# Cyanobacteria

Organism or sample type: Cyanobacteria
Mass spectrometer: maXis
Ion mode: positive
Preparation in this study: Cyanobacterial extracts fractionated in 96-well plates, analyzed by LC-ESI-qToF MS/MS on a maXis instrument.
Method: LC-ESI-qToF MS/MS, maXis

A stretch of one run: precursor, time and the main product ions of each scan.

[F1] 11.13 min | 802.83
226.95 100
227.00 9
279.97 8
291.95 8
294.94 12
362.93 11
430.91 30
498.90 22
499.91 10
740.77 9

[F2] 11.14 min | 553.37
158.42 8
324.53 8
385.15 7
441.22 7
455.31 20
456.33 8
497.28 100
498.28 42
499.29 11
553.38 11

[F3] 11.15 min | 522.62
252.88 14
254.28 7
255.30 6
270.32 6
271.31 6
320.86 8
361.10 6
455.31 14
520.58 6
522.60 100

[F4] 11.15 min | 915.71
84.37 9
158.97 10
226.95 21
330.18 12
466.54 8
469.33 100
470.33 48
471.33 15
485.32 12
915.70 9

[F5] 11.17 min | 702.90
158.97 21
226.95 89
362.93 73
401.95 12
430.91 100
498.89 24
566.89 18
634.87 17
669.96 18
699.00 17

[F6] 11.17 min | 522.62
184.89 9
242.67 7
252.87 11
270.31 6
455.31 28
456.31 15
461.34 6
513.28 7
520.58 11
522.59 100

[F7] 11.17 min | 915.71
226.95 15
362.93 8
430.91 14
469.33 100
470.33 40
471.34 9
480.56 10
911.60 7
913.68 13
915.68 7

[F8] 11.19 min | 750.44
226.95 5
469.33 3
631.43 3
693.35 4
709.38 100
710.38 33
711.38 57
712.38 20
713.38 4
747.85 4

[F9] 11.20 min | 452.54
151.03 13
261.01 13
270.03 12
369.10 13
385.19 17
435.23 12
449.36 14
452.30 14
452.52 100
452.79 16

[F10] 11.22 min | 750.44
226.96 8
693.35 4
694.36 6
709.38 100
710.38 40
711.38 61
712.39 17
713.39 8
736.38 3
747.85 3

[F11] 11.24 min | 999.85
226.95 24
352.90 13
362.93 14
397.82 14
469.33 100
470.33 42
472.91 13
553.45 21
554.47 22
556.88 15

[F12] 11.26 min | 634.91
158.96 35
226.95 85
294.94 8
362.93 100
430.91 85
431.92 10
432.92 8
469.33 8
498.90 16
566.88 12

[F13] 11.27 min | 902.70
226.95 100
362.93 54
430.91 17
455.31 60
456.32 19
469.33 54
470.33 27
634.88 36
702.87 32
770.85 20

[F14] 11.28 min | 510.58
226.95 11
306.89 10
464.53 13
469.33 100
470.33 28
508.55 39
508.57 33
510.35 15
510.39 13
510.56 17

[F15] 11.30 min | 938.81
226.95 95
294.94 16
362.92 17
430.92 26
494.56 100
495.57 41
498.90 16
566.89 18
634.88 30
770.85 18

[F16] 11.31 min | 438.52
142.94 4
169.28 4
214.25 7
253.88 4
371.16 4
390.91 4
406.22 4
438.24 4
438.39 4
438.50 100

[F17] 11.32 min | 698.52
158.96 22
226.95 66
362.93 44
430.91 43
498.90 16
566.88 23
634.87 12
695.51 14
696.51 16
698.48 100

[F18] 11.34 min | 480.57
127.15 7
158.96 8
242.28 7
243.28 8
256.30 7
269.06 7
284.29 8
290.96 7
478.28 7
480.55 100

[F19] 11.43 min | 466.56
154.57 19
226.95 21
242.26 21
265.97 21
270.17 18
285.81 25
447.92 19
463.37 21
466.53 100
466.65 21

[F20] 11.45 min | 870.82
158.96 18
226.95 100
294.94 17
362.93 27
430.91 26
498.89 13
566.89 26
634.87 15
867.56 23
870.68 17

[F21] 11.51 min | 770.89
158.96 19
226.95 100
362.93 44
430.91 60
498.90 73
499.90 11
566.89 77
634.87 56
702.86 21
770.84 10

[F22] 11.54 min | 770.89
158.96 21
226.95 100
227.95 12
362.92 47
430.91 63
498.90 86
499.90 18
566.89 51
634.88 41
702.86 25

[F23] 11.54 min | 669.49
62.29 10
158.96 26
226.95 100
294.94 17
362.93 35
430.91 37
508.85 13
566.89 13
667.53 12
669.46 60

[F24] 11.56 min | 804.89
146.12 17
158.96 14
226.95 100
227.96 11
362.93 26
430.91 41
498.90 46
566.89 21
634.87 16
802.77 10

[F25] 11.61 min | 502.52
158.96 4
184.89 5
226.95 12
228.96 3
320.86 5
363.93 3
456.83 3
499.36 4
500.52 10
502.50 100

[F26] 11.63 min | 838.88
226.95 100
362.93 48
430.92 59
431.91 14
498.90 16
566.89 60
634.87 22
702.86 41
770.86 14
838.58 13

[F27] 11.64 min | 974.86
158.96 29
200.96 19
226.95 100
362.92 68
430.91 29
494.57 48
495.57 26
566.89 22
702.86 37
838.84 20

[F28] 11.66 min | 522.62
207.08 7
226.95 17
292.31 7
402.24 7
455.31 8
480.51 19
481.51 9
483.34 10
520.58 9
522.60 100

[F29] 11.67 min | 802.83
132.98 8
158.96 36
200.95 9
226.95 100
321.22 11
362.92 24
430.91 31
498.90 22
566.88 20
634.87 9

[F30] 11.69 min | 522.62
184.89 10
226.95 13
252.87 12
270.31 15
282.32 9
465.04 9
480.51 25
481.52 8
520.58 9
522.59 100

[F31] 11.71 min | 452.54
149.02 5
158.96 8
190.98 7
228.27 6
259.02 7
261.02 6
316.97 6
450.51 5
450.80 5
452.52 100

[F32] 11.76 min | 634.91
158.96 26
226.95 70
227.95 5
294.94 12
362.93 100
363.93 6
430.91 58
431.92 12
498.90 20
566.89 10

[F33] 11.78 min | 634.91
158.97 22
226.95 100
227.96 5
294.94 14
362.93 82
430.92 93
431.92 12
432.90 5
498.90 18
634.89 6

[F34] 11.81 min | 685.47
158.96 1
226.95 3
267.07 1
362.92 1
430.92 1
683.43 1
683.58 1
685.34 1
685.44 100
685.57 1

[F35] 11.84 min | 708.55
226.95 17
439.20 13
495.27 100
496.27 25
551.33 49
552.33 16
607.39 16
663.45 57
664.46 22
708.51 44

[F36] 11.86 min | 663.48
158.96 18
226.95 32
362.92 34
430.91 33
439.20 28
440.21 22
495.26 42
551.33 21
607.39 25
663.45 100

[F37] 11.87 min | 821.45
163.12 11
164.14 25
226.95 26
430.91 20
498.90 15
685.43 100
686.44 52
687.44 40
688.44 11
821.79 11

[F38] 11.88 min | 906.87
158.97 25
226.95 100
362.93 51
430.91 33
498.90 20
566.89 26
634.87 38
702.86 43
770.85 35
838.84 17

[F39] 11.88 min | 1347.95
226.95 9
430.91 10
538.23 6
672.29 6
685.15 7
685.43 100
686.44 68
687.43 15
974.82 6
1347.89 19

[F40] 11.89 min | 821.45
158.96 21
161.10 27
163.12 13
226.95 26
228.97 12
362.92 23
685.44 100
686.44 34
687.44 12
821.60 12

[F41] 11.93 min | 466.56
158.96 8
226.95 11
243.28 4
322.82 5
362.93 5
396.28 5
459.40 4
466.32 9
466.53 100
466.83 5

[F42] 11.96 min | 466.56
200.95 3
226.95 5
226.98 4
242.29 6
397.23 4
400.20 4
459.61 4
463.29 5
466.32 6
466.53 100

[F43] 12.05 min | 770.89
158.96 33
226.95 100
227.96 16
362.93 50
430.91 54
498.90 88
566.89 42
634.88 28
635.88 11
702.87 21

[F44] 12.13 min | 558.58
158.96 48
205.02 19
226.95 27
352.90 20
421.88 24
498.88 18
554.87 18
555.84 22
556.46 19
558.56 100

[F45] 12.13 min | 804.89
123.94 11
127.66 12
146.12 42
226.67 12
226.95 100
362.93 32
430.91 26
498.90 15
566.89 19
634.87 15

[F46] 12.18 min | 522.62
184.89 9
226.96 9
270.27 7
270.32 9
298.25 7
430.91 10
464.52 9
480.51 9
520.58 14
522.60 100

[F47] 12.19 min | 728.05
226.96 6
322.22 3
430.91 4
660.80 4
685.43 100
686.44 55
687.44 21
688.45 6
726.46 3
728.00 8

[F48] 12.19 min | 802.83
146.11 14
158.96 19
226.95 100
294.94 10
362.92 27
430.91 19
498.91 19
607.34 8
770.85 11
800.64 9

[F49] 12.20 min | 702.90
158.96 37
226.95 100
294.93 8
345.16 8
362.93 37
430.91 66
431.91 9
498.90 23
566.88 13
607.40 7

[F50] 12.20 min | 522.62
158.96 8
226.95 14
232.14 6
270.28 6
270.31 8
451.38 7
474.08 6
520.55 12
520.58 8
522.60 100

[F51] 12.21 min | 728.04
128.36 4
216.92 3
226.95 8
430.95 4
685.44 100
686.44 69
687.44 17
688.45 4
727.67 5
728.00 7

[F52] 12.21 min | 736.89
158.96 15
203.08 12
226.95 100
227.95 15
294.94 13
362.92 32
430.91 55
494.56 15
498.90 26
669.25 11

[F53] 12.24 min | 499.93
158.96 21
226.95 100
227.95 4
228.96 3
294.94 10
320.88 4
362.93 15
430.92 5
496.56 11
497.57 8

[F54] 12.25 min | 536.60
146.82 9
158.96 10
226.95 19
256.26 8
284.30 25
291.01 9
294.94 9
309.04 10
471.80 11
536.58 100

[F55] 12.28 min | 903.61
158.96 22
226.95 100
362.92 35
430.92 20
566.89 36
608.27 14
634.87 34
702.86 19
770.85 34
903.56 23

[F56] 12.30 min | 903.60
226.95 100
362.93 25
430.92 17
498.91 15
537.25 15
538.26 16
565.25 14
634.88 28
702.86 15
903.57 20

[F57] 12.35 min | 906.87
158.96 32
226.95 100
294.94 27
362.93 51
565.24 32
634.88 46
702.86 25
770.85 29
903.57 40
904.56 54

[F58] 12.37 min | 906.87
226.95 100
362.93 33
430.92 32
498.90 20
625.26 21
634.87 31
702.86 32
770.85 28
903.56 47
904.56 44

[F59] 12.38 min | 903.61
226.95 100
294.93 24
362.93 25
430.91 49
521.25 32
565.25 26
625.26 51
626.30 25
770.85 25
903.56 80

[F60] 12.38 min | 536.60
226.95 13
255.28 10
284.29 12
318.78 11
330.85 9
336.94 9
341.35 9
512.68 14
533.83 16
536.58 100

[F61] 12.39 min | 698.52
158.96 22
226.95 100
294.94 9
311.30 9
357.15 15
362.93 20
430.91 32
498.91 18
566.89 22
698.49 14

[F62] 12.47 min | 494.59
226.95 7
242.28 3
270.32 2
362.92 5
405.54 1
485.30 1
494.20 1
494.31 1
494.56 100
494.66 1

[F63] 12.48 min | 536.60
151.26 8
158.96 13
226.95 19
228.96 9
247.81 8
284.29 22
326.08 9
430.90 8
534.53 9
536.57 100

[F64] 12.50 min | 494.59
158.96 4
201.01 1
217.39 1
226.95 9
242.28 5
270.31 2
294.94 1
362.93 4
425.13 1
494.56 100

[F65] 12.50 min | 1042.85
158.96 22
226.95 100
362.92 73
430.91 59
566.89 23
702.86 25
770.85 21
838.84 16
906.82 20
974.81 20

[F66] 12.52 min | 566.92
158.97 23
226.96 100
294.95 25
295.96 7
362.94 80
363.95 5
364.95 5
430.94 51
498.93 12
566.65 10
